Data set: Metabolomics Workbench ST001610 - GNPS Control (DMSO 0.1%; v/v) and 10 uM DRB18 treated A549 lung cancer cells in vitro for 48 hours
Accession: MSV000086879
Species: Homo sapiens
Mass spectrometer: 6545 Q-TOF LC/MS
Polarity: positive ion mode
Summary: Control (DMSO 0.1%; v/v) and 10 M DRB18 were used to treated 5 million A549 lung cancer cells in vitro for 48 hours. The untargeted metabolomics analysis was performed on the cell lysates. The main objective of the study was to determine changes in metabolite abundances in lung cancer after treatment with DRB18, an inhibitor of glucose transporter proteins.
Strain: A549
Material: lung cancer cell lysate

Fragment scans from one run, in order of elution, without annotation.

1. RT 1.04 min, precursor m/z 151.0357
56.0477; 2 | 66.0185; 92 | 67.0196; 9 | 68.0166; 13 | 68.9821; 100 | 69.9838; 13 | 70.9787; 21 | 82.0173; 5 | 110.0087; 52 | 111.0108; 16 | 112.0062; 10

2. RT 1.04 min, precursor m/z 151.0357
66.0190; 88 | 67.0036; 2 | 67.0195; 14 | 68.0159; 12 | 68.9823; 100 | 69.9832; 15 | 70.9802; 14 | 82.0145; 4 | 95.0000; 2 | 110.0089; 53 | 111.0098; 9 | 112.0066; 8

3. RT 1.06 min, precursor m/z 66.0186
49.9982; 6 | 50.9873; 39 | 51.9850; 94 | 53.5109; 19 | 55.5167; 7 | 58.9964; 4 | 60.5112; 100 | 61.0103; 25

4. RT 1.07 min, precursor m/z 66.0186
50.5180; 11 | 50.9887; 25 | 51.9847; 32 | 52.5135; 7 | 53.0185; 20 | 53.5158; 9 | 60.5113; 100 | 61.0129; 10 | 61.5107; 20

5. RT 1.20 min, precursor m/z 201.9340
140.9197; 3 | 201.9335; 100

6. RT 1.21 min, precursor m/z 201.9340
140.9114; 2 | 201.9343; 100

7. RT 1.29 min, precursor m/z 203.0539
112.1152; 2 | 146.9818; 10 | 148.0972; 3 | 203.0545; 100

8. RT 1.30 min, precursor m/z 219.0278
86.0967; 6 | 104.1083; 67 | 105.1072; 10 | 162.9514; 10 | 219.0246; 100

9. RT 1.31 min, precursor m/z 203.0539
129.1397; 4 | 146.9791; 1 | 187.0719; 1 | 203.0537; 100

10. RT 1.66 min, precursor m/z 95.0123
56.0495; 5 | 95.0121; 100

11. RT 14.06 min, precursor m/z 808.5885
83.0812; 2 | 184.0716; 8 | 808.5869; 100

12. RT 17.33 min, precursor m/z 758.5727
184.0760; 4 | 758.5732; 100

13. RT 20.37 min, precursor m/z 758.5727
184.0761; 5 | 758.5715; 100

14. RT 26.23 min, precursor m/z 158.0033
96.9618; 4 | 116.9772; 21 | 125.9618; 7 | 138.9639; 4 | 158.0034; 100
